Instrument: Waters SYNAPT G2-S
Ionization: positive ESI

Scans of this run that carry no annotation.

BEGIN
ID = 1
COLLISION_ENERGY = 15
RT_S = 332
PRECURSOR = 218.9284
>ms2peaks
209.8927 55
185.1930 100
172.9632 80
151.9202 27
151.0441 43
148.8367 41
143.0596 42
140.8879 45
133.9117 70
123.0776 68
120.9518 43
115.0566 62
111.9268 32
92.0517 50
88.9567 27
72.9640 45
END

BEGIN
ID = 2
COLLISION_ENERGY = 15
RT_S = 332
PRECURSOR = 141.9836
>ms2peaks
100.9573 100
END

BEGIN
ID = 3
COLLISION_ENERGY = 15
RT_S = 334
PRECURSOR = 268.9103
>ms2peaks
258.9521 36
220.8304 38
212.8288 38
198.8674 100
193.8583 31
182.9355 33
180.9197 31
165.0283 55
161.0295 29
157.8905 66
154.8694 59
149.9092 72
147.0994 50
136.0783 33
132.9075 40
120.9070 29
113.9650 32
72.9370 29
END

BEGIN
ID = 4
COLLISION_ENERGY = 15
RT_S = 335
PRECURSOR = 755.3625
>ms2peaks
746.1215 86
733.3619 50
707.1837 88
668.9929 76
636.6973 98
622.9799 43
618.7955 40
539.3039 59
502.2524 48
446.5483 41
440.6857 100
424.4966 50
385.2559 47
348.7124 55
330.9744 48
251.1474 62
221.0876 47
167.0768 45
END

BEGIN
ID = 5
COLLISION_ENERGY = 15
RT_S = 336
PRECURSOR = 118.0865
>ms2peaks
118.0858 100
END

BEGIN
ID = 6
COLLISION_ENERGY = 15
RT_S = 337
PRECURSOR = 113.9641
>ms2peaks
99.0102 37
88.9399 100
84.9106 62
70.9540 36
51.0734 52
51.0702 43
END

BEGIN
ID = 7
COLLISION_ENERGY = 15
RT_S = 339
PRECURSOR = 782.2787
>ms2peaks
782.2797 65
717.1923 68
688.7693 36
687.8499 53
658.8326 72
604.6719 34
594.3237 64
557.7079 41
523.2597 43
522.7966 43
388.1181 100
383.8591 36
296.1532 38
241.1321 46
175.9519 39
144.0069 64
116.0910 39
70.0664 51
END

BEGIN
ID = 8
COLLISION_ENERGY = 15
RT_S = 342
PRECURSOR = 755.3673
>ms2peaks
751.1258 46
742.3423 23
727.5463 23
722.7104 29
700.0408 25
699.8067 27
699.7066 37
699.3731 45
699.0401 100
699.0279 26
674.0380 39
654.0420 22
625.6727 30
515.0165 22
441.8907 24
354.1665 22
244.7360 23
183.1495 41
END

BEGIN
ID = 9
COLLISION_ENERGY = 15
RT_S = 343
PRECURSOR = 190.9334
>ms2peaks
166.0325 27
137.8247 27
135.0425 100
69.5843 23
END

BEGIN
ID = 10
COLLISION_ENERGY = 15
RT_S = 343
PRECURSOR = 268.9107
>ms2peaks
247.8675 12
239.8239 11
219.8198 13
210.8820 36
209.8776 27
185.8800 16
178.8676 20
173.1047 13
166.9119 13
158.8866 16
150.9180 13
150.1169 11
148.9158 12
144.9117 17
113.0943 13
109.0745 19
98.0042 100
91.0584 12
END

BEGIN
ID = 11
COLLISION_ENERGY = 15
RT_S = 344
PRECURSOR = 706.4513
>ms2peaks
674.6810 65
673.2693 74
670.3273 97
654.1355 92
595.6302 90
466.7886 100
412.3138 73
358.1717 65
298.1116 100
267.1416 69
239.1413 73
223.0063 63
215.0803 61
169.1006 76
129.1031 68
110.0703 85
108.9257 66
84.0442 61
END

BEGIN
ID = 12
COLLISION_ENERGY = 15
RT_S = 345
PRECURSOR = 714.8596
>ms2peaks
714.8625 100
714.8505 87
709.5701 42
695.8839 50
683.6623 48
678.3351 33
638.8488 55
614.3298 36
604.2814 35
462.9111 48
423.1699 32
329.0180 38
269.2158 36
268.1285 35
137.9987 38
135.0772 53
84.0795 32
53.9042 35
END

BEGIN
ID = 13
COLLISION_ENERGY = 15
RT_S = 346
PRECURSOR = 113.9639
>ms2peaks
70.7982 100
59.1755 21
53.9074 22
END

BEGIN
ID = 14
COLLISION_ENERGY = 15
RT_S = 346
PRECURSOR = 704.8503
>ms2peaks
703.1281 77
702.5307 75
689.6003 52
664.7782 51
641.3206 61
624.3472 58
605.9438 73
557.2604 70
550.5695 40
544.9434 68
537.3440 100
515.2463 39
506.8553 39
315.1562 40
255.0482 41
249.0871 50
159.0939 47
70.0636 39
END

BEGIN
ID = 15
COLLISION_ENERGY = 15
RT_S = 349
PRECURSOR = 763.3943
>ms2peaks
763.3965 100
756.2076 39
755.1797 36
754.7267 44
738.3701 33
701.2420 37
661.8655 36
659.3376 47
636.0179 64
635.0869 58
489.2968 36
435.7188 40
426.6571 39
416.0115 32
350.2166 34
216.0850 31
136.0759 36
129.1030 32
END

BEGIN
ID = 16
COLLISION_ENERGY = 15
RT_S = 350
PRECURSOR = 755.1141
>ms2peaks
747.8898 52
698.2930 47
659.7096 54
619.3275 43
616.2809 47
615.3072 100
525.1985 42
504.8076 59
430.7032 54
380.2026 41
351.0895 54
248.1023 43
234.1021 47
222.1788 42
195.1130 53
176.1269 49
171.0743 41
121.0287 41
END

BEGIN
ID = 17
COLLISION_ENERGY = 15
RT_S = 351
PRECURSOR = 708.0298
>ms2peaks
704.8858 69
704.2473 47
646.0978 54
645.9783 48
637.8939 53
602.0388 73
522.2370 74
520.2394 81
486.2548 54
443.7035 47
405.1799 65
392.2618 47
374.4076 52
283.1761 42
271.1071 51
226.1176 48
187.1257 69
129.1027 100
END

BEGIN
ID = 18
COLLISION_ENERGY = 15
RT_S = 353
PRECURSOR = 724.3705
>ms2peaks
721.9072 45
721.6584 67
718.2102 56
711.7960 33
709.4603 100
687.3619 37
686.2253 47
682.8676 41
634.4265 62
516.1185 39
498.5664 38
332.1810 34
185.0584 38
136.0752 61
135.0602 51
129.1031 60
110.0748 78
84.0806 65
END

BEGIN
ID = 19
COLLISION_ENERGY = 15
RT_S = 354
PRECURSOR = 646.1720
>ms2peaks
643.4979 50
643.1715 47
643.0043 50
633.3290 52
629.8127 45
592.9189 55
581.1462 58
558.7810 49
546.6910 49
524.0707 43
511.9113 44
338.1496 42
136.0752 52
129.1034 100
120.0817 89
110.0711 94
86.0980 72
84.0815 69
END

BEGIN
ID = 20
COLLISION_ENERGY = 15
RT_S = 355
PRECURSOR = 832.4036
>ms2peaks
818.7917 40
817.6916 47
816.1628 35
813.3531 47
812.1082 31
810.4213 35
793.5992 36
793.2753 58
793.2557 34
787.3793 33
671.0146 32
593.8059 28
476.7711 30
469.0913 29
129.1033 44
101.0731 34
94.9765 100
84.0813 40
END

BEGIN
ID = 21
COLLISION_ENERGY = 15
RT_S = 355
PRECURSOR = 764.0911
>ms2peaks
761.2657 91
760.0912 50
760.0061 87
758.6207 38
731.8853 66
726.4105 41
713.3875 35
703.3666 35
612.3168 39
549.4995 41
517.2897 39
264.2339 38
262.1002 44
189.1994 100
167.0900 34
129.1032 66
112.0797 44
99.0287 57
END

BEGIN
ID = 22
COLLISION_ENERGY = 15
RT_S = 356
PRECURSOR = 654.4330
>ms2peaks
650.1174 56
635.9362 82
581.2912 82
570.1871 67
568.1136 72
555.3219 70
553.3112 60
520.1948 58
516.9658 68
424.6979 68
325.3119 68
195.1309 88
171.1133 74
138.0689 61
136.0778 57
129.1013 100
120.0824 77
110.0715 61
END

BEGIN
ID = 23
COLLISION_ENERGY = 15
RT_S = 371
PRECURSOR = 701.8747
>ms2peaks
671.0779 38
665.8618 91
482.2752 39
298.3157 38
221.2657 56
187.1287 45
183.1492 39
165.1042 47
143.0815 76
136.1568 83
125.1335 58
120.0814 53
110.0709 100
107.9676 99
91.8673 68
71.0444 43
59.0830 66
56.9014 75
END

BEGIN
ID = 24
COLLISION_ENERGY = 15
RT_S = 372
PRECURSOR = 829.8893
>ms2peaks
827.3440 34
825.6913 35
814.5980 29
808.5551 36
804.0928 40
803.6021 31
800.1277 37
763.6855 34
754.4714 31
754.3746 29
754.1487 38
720.3033 31
207.1123 35
172.1105 31
136.0768 59
129.1043 43
120.0804 100
110.0737 48
END

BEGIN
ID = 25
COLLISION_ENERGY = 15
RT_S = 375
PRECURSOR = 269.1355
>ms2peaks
269.1365 100
231.0509 3
211.1136 4
210.0561 5
209.0524 8
195.0600 2
188.1337 3
171.0325 6
158.0591 3
153.0223 5
141.0254 2
139.0051 2
126.1281 2
113.9645 2
106.1410 4
103.9705 4
93.0717 3
79.1054 3
END

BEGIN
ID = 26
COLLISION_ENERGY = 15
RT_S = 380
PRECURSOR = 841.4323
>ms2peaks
839.6528 100
838.8798 58
836.9145 45
835.9672 49
834.4454 42
834.2723 65
831.4291 52
828.5830 75
826.0792 42
825.5975 49
821.5804 43
769.4331 82
129.1024 96
120.0815 69
110.0713 80
86.0982 47
84.0810 51
70.0659 44
END

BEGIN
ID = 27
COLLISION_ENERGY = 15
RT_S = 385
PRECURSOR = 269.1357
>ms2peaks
244.2919 38
231.9162 94
230.9221 44
229.9163 73
227.8630 37
212.1261 42
211.1184 38
207.9558 62
205.9300 62
193.0984 42
189.9397 100
171.8512 62
157.8907 44
140.9346 40
128.9667 50
125.9211 37
109.9826 52
96.9283 62
END

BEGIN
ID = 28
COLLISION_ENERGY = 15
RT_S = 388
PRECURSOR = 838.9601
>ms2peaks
836.8387 58
836.1252 51
828.9766 50
824.5991 42
821.3790 49
821.1461 45
820.8106 54
818.6285 42
816.3730 87
799.8182 41
728.3975 42
624.0163 54
136.0761 43
129.1026 54
120.0813 46
110.0715 100
103.0569 45
86.0964 81
END

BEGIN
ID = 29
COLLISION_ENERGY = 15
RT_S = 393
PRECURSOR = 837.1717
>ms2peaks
830.8223 46
803.7247 44
803.0614 59
795.4056 46
768.3499 39
750.8398 48
748.8439 39
745.0074 46
728.1918 59
709.3519 47
672.3667 57
655.9934 54
439.2722 90
235.1158 41
232.1069 40
120.0814 61
110.0731 100
84.0809 57
END

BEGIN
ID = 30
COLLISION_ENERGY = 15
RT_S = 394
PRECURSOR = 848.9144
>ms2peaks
827.9393 55
825.1810 54
817.8026 46
804.0511 59
787.5593 42
781.3400 100
780.3185 72
777.4062 44
734.1292 47
730.8766 59
622.2701 61
250.9605 47
232.2740 43
136.0765 63
120.0801 72
110.0720 42
86.0969 51
84.0819 83
END

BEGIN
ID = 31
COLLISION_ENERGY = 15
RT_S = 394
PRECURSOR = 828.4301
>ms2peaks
791.8996 60
781.4322 76
772.4080 53
766.3058 71
751.8380 63
733.3806 55
719.7045 86
705.3998 50
703.9899 54
695.3647 100
659.5867 58
605.3187 54
595.3038 47
535.2878 53
305.0274 74
297.0756 65
120.0807 93
84.0816 64
END

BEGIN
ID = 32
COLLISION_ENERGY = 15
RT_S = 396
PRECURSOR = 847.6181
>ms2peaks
842.9730 44
836.6935 36
821.8194 54
379.2231 49
160.8154 36
140.1716 35
128.9697 52
126.9493 38
120.0683 44
119.8822 100
112.9025 68
90.1034 36
90.0999 35
84.0570 47
83.9575 49
82.0518 40
77.0993 50
55.0229 78
END

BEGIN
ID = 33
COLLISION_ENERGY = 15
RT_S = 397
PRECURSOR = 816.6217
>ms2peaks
814.4760 54
813.5973 61
813.0144 75
796.9446 61
793.5932 100
764.1752 52
753.6879 67
717.7418 48
706.0023 83
650.6974 61
643.3592 44
617.2712 45
473.9363 53
400.4275 52
362.2151 100
362.1194 56
184.8507 52
120.0819 99
END

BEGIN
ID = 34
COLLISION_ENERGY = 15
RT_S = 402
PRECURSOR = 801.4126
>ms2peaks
799.0493 49
798.2625 49
796.7844 71
794.0900 57
790.3200 53
782.2322 81
777.6860 50
767.5363 53
766.9321 91
749.4008 95
737.5054 72
200.1383 49
159.0894 55
129.1024 78
120.0825 62
110.0722 56
84.0816 100
84.0453 68
END

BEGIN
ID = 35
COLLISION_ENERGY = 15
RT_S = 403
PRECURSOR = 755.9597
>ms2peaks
747.1874 91
745.8882 97
734.2085 80
727.9289 44
714.9446 43
712.9072 53
710.7324 42
702.9781 51
693.6778 67
637.9412 58
187.1437 49
159.0923 51
130.0469 45
129.1031 50
120.0821 47
110.0711 53
86.0971 100
84.0814 58
END

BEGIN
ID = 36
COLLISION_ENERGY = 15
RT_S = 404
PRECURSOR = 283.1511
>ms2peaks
283.1510 65
267.0815 72
187.8030 72
131.8678 100
112.0212 65
107.9096 94
106.1441 60
103.0040 54
91.9673 66
80.9410 92
74.9189 54
73.9274 84
70.0202 81
55.9736 53
55.0500 77
52.9203 71
52.0079 62
50.9532 64
END

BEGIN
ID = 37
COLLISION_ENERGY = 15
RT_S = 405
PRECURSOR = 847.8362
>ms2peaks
843.4003 87
841.7412 100
839.1840 57
837.6918 58
835.7370 63
834.3214 64
831.7126 65
829.1111 52
821.7518 66
820.5681 55
817.5270 52
803.6958 73
756.1877 57
129.1014 52
120.0812 75
86.0970 66
84.0812 61
84.0443 53
END

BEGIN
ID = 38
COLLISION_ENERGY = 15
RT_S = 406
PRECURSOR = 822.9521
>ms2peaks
818.9413 56
811.9726 44
811.4655 97
810.3177 53
809.0767 100
806.9270 60
802.7729 51
802.4076 44
792.8984 47
782.0403 53
771.3592 51
765.6009 44
739.6046 55
734.0635 45
655.0016 58
130.0504 47
86.0975 94
84.0447 48
END

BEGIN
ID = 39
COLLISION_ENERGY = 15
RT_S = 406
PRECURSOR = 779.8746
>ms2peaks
770.3923 93
764.7536 47
751.5878 59
750.2297 71
744.4855 49
736.6216 55
717.1909 67
716.0289 59
706.4415 79
699.9517 100
685.5439 49
651.8363 51
598.8023 81
136.0781 47
129.1012 65
86.0970 73
84.0813 71
70.0650 54
END

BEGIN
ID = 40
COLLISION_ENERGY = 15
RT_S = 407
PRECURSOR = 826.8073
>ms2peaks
822.4282 41
812.2169 51
811.6328 57
811.1791 39
805.2227 42
799.9399 43
799.0659 59
785.2053 35
780.2440 40
747.5718 40
708.4603 44
129.1034 100
120.0808 54
110.0716 52
86.0971 39
84.0804 53
84.0451 45
70.0659 46
END

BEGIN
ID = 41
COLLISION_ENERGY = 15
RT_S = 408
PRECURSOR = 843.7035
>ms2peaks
841.8564 69
841.2113 86
839.0840 68
833.4907 70
832.1664 98
828.0364 69
826.4262 100
824.4962 76
799.8799 79
793.7316 75
765.8132 91
752.5477 71
233.1227 69
132.8600 79
129.1031 80
84.0816 87
84.0449 71
70.9584 69
END

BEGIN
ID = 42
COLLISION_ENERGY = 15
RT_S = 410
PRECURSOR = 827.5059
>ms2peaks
825.9730 47
818.9038 97
817.3365 39
809.2112 59
802.2061 40
801.3621 72
798.1971 56
785.4196 65
774.5317 59
761.8865 39
755.6834 43
753.1888 64
703.2132 36
422.1154 87
129.1027 100
110.0714 53
84.0823 47
84.0455 60
END

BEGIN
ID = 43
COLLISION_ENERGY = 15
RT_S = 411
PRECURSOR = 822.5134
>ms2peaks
815.4706 51
811.5414 52
810.5233 63
798.1031 58
793.7659 62
777.6642 100
760.1803 59
755.9590 79
732.9449 55
724.3257 82
716.1752 62
710.4489 61
705.8229 74
702.4246 56
159.0902 76
129.0674 59
84.0812 52
70.0658 51
END

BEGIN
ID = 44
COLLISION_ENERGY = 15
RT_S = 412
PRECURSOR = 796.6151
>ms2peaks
791.7025 100
783.9138 41
783.4341 59
781.9359 47
775.8522 63
775.7751 58
769.9427 48
740.9950 59
704.1580 41
692.5200 61
552.2109 48
240.0956 57
136.0761 37
129.1034 62
120.0815 52
86.0954 89
84.0817 72
72.0794 42
END

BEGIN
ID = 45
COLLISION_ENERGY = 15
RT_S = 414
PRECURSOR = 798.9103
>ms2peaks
796.5740 100
794.4152 54
790.6942 33
781.6414 47
781.4072 53
778.0088 65
771.0292 72
766.5510 48
759.6338 31
743.6673 43
727.2785 64
708.2231 58
691.6970 33
690.8701 36
689.7020 35
683.1996 52
129.1011 54
84.0439 32
END

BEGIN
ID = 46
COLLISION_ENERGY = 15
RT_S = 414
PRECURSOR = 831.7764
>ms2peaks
828.4379 38
818.8822 42
815.1688 69
813.9327 57
813.7663 100
807.4041 37
800.6478 42
793.7786 47
774.7637 47
768.5912 42
739.7652 47
696.9208 39
582.3054 41
524.7454 55
429.1704 37
429.1505 82
184.0695 42
166.0604 35
END

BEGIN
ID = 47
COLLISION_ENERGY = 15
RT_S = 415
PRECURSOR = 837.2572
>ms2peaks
816.7682 61
810.7438 43
800.4616 48
793.8498 84
777.8138 41
751.7815 52
742.0770 59
732.5452 71
728.0672 49
707.1423 86
686.1169 100
564.2994 47
312.1535 61
290.1921 67
218.0833 45
158.0996 41
86.0969 62
84.0816 51
END

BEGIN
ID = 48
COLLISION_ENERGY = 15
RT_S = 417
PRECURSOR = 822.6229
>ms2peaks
819.2046 26
815.9592 24
815.5175 25
814.6080 54
808.2026 24
794.9199 24
790.5780 36
702.3870 36
685.0953 26
166.1386 100
150.9927 30
129.1028 38
126.8925 24
96.9937 45
87.0948 41
82.0131 63
80.9312 38
63.0143 63
END

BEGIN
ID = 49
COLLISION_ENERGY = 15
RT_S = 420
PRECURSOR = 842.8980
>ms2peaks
815.3647 45
810.1930 47
797.2280 48
777.5991 56
761.5794 50
739.7177 43
616.3685 60
611.3309 82
589.8098 77
588.8266 100
576.3113 51
528.3075 48
467.5640 57
428.1856 65
368.1628 49
365.6672 50
180.1100 48
110.0740 57
END

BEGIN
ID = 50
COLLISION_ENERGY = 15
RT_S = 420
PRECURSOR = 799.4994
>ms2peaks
795.6987 100
772.3818 49
765.2025 55
754.7997 36
741.4580 40
702.6204 46
677.2278 40
656.6887 65
337.1232 42
334.1577 45
310.3221 37
219.1206 37
184.0768 52
169.0972 42
130.0674 69
130.0501 38
129.1022 66
101.0721 67
END

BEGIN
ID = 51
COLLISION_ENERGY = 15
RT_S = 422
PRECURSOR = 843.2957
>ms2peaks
820.9987 48
805.6739 60
802.4094 41
791.9303 43
791.9057 45
780.3120 100
776.8746 57
754.6831 39
746.0176 69
717.1120 67
713.8971 42
712.9979 49
711.1837 55
700.5297 71
700.0303 45
601.9202 54
329.9722 57
84.0454 58
END

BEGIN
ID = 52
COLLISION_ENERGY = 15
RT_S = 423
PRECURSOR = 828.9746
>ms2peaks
815.5573 58
814.9034 43
796.8514 37
794.9700 61
793.8077 52
785.3531 42
778.8759 77
772.5532 71
771.3869 46
742.3655 38
738.9553 44
730.9171 43
714.3875 40
593.5558 49
374.0977 69
153.9833 100
129.1007 41
84.0455 48
END

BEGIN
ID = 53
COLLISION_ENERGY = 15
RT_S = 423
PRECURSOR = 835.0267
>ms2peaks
831.0296 62
830.8007 91
826.2192 53
807.4183 49
793.7689 44
792.4298 47
782.4808 47
773.8055 71
746.6698 57
713.0475 47
700.4410 77
654.4658 55
653.1056 47
406.2262 45
360.6736 100
333.8179 70
297.1451 40
86.0955 55
END

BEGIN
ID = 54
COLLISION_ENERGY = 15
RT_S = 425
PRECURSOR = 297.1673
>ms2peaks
297.1672 100
228.7966 2
185.9269 2
175.8635 3
159.0011 3
152.0856 2
122.8732 4
122.8672 2
121.1356 2
93.0102 2
88.0903 2
73.9442 2
61.0009 2
59.0252 2
58.9664 2
57.9072 2
54.9980 5
52.8962 2
END

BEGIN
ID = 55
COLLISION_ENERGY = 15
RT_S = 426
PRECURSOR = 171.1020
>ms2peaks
156.9091 65
156.0975 100
144.0836 100
139.0526 79
128.0614 44
126.0190 47
112.9580 56
100.9292 62
END

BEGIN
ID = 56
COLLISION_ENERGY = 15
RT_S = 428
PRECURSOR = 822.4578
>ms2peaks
810.4141 52
809.3939 82
803.1758 99
791.8656 78
790.0169 92
786.0570 74
779.5917 91
778.7559 100
740.7883 85
700.0589 51
650.3369 84
505.6176 51
471.8818 50
189.0893 65
183.1135 53
129.1022 67
110.0729 63
84.0802 59
END

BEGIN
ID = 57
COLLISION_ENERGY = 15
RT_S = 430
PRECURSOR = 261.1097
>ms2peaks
251.9205 28
240.7631 33
195.0999 55
192.9423 27
134.8856 22
120.9437 46
118.8512 57
108.1205 73
88.0200 29
74.9402 23
73.0468 73
72.8782 40
65.9107 25
61.9413 39
61.9194 28
57.9774 100
50.0310 44
50.0168 36
END

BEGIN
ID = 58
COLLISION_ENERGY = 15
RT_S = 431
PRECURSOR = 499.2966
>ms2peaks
499.2954 100
496.7845 4
470.7166 3
457.5512 3
415.1815 2
414.3861 2
392.9515 7
331.0742 5
324.8345 9
299.2009 2
284.9370 2
240.1475 3
215.1693 4
215.0201 6
171.0619 3
158.9596 3
151.9941 2
87.1078 2
END

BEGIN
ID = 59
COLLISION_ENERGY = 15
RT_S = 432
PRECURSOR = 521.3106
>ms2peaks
521.3181 79
521.3074 100
506.3081 7
504.9284 9
503.3312 8
501.9479 10
501.5793 8
475.2541 8
468.9118 12
464.2975 12
435.2070 7
431.2475 8
401.2921 9
379.1677 8
267.8652 10
257.1367 7
207.0120 9
177.0324 7
END

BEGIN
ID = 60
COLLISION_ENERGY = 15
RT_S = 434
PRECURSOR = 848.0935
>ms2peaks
845.4998 67
844.4305 63
843.1862 68
836.8708 44
834.8677 56
816.3175 51
811.4067 100
809.8223 63
801.7162 44
798.6024 68
755.6426 85
738.1263 47
674.9538 51
120.0805 62
96.0124 61
66.0633 44
63.0578 55
54.9121 77
END
